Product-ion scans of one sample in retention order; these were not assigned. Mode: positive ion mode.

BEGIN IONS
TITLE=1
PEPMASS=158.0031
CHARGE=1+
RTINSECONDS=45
125.0026 999
106.9920 521
97.0077 400
84.9599 116
78.9973 97
158.0031 26
102.9703 25
148.0186 23
130.0081 19
120.0236 12
120.9811 12
112.0758 12
END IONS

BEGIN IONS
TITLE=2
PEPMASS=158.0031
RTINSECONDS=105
125.0026 999
106.9920 508
97.0077 398
78.9973 102
140.0706 35
148.0186 26
158.0030 25
112.0758 21
98.0602 19
130.0080 18
END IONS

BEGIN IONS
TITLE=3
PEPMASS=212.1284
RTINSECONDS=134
85.0650 999
212.1268 606
84.0810 396
184.1334 320
100.0758 274
194.0809 209
194.1173 152
166.0861 132
166.1229 122
152.0705 121
194.1532 70
124.0761 62
194.0452 52
152.1072 49
111.0438 44
138.0911 42
166.0491 42
148.0753 40
END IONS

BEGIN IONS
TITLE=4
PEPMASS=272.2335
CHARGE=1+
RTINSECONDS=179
227.1758 999
100.1122 508
209.1652 275
83.0857 16
END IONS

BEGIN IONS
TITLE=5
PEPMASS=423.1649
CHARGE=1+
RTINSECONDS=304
423.1608 999
405.1546 355
210.1492 338
359.1496 303
341.1382 270
377.1621 268
313.1440 241
271.1333 217
387.1387 187
182.1542 187
161.0967 159
189.0908 156
173.0964 155
111.0443 149
175.0753 149
342.7379 149
295.1330 148
109.0648 141
END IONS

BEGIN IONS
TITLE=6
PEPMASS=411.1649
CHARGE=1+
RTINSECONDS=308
411.1622 999
347.1488 171
329.1373 166
393.1547 155
375.1405 132
301.1436 131
353.1583 110
128.0819 107
394.1541 88
376.1424 87
283.1326 82
357.1325 80
311.1269 78
287.1272 78
315.1220 73
241.1224 72
329.1750 71
229.1226 70
END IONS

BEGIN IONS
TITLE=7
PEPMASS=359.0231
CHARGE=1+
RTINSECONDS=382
359.0232 999
341.1721 36
341.1409 34
295.1336 30
278.1467 29
123.0419 28
313.1441 25
267.1392 24
315.1581 23
295.1697 22
342.1665 19
119.0853 19
109.0651 18
123.0808 17
81.0699 17
161.0968 17
225.1276 16
324.1535 16
END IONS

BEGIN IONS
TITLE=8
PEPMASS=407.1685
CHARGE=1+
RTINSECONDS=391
407.1667 999
389.2007 230
389.1508 194
103.0756 183
343.1568 177
343.1883 169
103.0391 158
371.1889 134
371.1488 112
325.1796 111
87.0442 109
297.1480 106
269.1526 105
123.0805 100
283.1691 98
361.1642 96
298.1404 96
109.0649 94
END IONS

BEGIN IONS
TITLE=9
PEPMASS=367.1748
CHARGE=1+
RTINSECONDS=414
367.1716 999
303.1593 258
349.1645 257
350.1673 221
237.1112 207
331.1539 200
145.1012 174
285.1483 165
332.1573 158
243.1387 144
321.1702 143
307.1547 143
257.1545 142
121.1012 140
95.0854 133
187.1117 130
119.0855 128
159.1172 126
END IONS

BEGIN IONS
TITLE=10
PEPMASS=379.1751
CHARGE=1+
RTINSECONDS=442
379.1720 999
361.2037 311
361.1625 310
343.1537 231
107.0856 220
333.1708 212
315.1589 211
343.1916 198
315.1956 175
297.1850 165
344.1570 162
191.1063 161
133.1012 157
362.1675 157
301.1796 156
319.1528 154
95.0857 153
119.0855 149
END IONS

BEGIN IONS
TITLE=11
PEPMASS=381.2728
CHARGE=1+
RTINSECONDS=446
381.2715 999
123.0804 187
346.1739 153
363.1794 147
345.1690 146
121.0647 144
209.0790 130
317.1764 121
109.1013 117
166.0863 112
95.0854 108
364.1835 106
121.1012 100
303.1577 93
193.0842 92
119.0855 85
161.0960 82
107.0854 77
END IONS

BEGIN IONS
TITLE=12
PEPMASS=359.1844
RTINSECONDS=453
359.1838 999
341.1745 127
123.0419 109
313.1797 86
341.1369 84
97.0650 71
137.0581 65
95.0857 60
107.0856 57
93.0700 53
133.1011 53
123.0805 53
121.1011 51
135.0805 51
81.0701 50
215.1067 47
169.1010 45
297.1475 44
END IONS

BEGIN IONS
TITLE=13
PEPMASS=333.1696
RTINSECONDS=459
333.1680 999
315.1590 249
287.1642 224
269.1538 183
315.1957 152
297.1488 146
133.1013 124
107.0853 112
171.1170 109
273.1488 109
159.1171 99
241.1591 99
119.0858 96
145.1011 92
227.1431 87
255.1383 85
199.1119 84
297.1847 83
END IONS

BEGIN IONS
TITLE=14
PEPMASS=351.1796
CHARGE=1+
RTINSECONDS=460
351.1783 999
293.1362 341
333.1694 333
287.1642 240
315.1585 209
269.1531 154
123.0805 151
333.2062 144
145.1012 139
121.1011 137
259.1695 137
107.0856 136
334.1721 131
235.0950 128
305.1741 125
119.0856 125
291.1583 124
95.0857 117
END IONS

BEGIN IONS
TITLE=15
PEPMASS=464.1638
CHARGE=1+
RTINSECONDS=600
336.2514 999
194.1154 446
208.1311 165
464.1635 145
318.2408 34
END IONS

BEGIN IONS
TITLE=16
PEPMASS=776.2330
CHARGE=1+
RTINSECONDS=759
355.0706 999
299.0622 903
91.0575 699
285.0100 634
359.0290 617
223.0640 321
167.0558 292
371.1017 290
429.0893 257
225.0432 254
149.0451 122
373.0817 113
303.0204 108
268.9788 104
281.0508 102
297.0838 76
445.1208 69
344.9784 68
END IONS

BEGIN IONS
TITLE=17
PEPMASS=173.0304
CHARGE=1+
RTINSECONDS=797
150.0143 999
122.0193 603
132.0037 181
149.9406 153
99.0034 102
90.9033 58
131.9298 45
173.0303 35
97.0078 21
104.0085 18
145.0354 16
167.9511 15
80.9928 12
END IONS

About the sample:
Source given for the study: environmental samples
Instrument: Q Exactive
Preparation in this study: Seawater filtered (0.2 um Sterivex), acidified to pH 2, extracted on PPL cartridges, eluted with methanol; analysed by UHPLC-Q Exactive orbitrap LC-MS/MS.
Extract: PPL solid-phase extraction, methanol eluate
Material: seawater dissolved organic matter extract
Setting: dark incubation experiment
Data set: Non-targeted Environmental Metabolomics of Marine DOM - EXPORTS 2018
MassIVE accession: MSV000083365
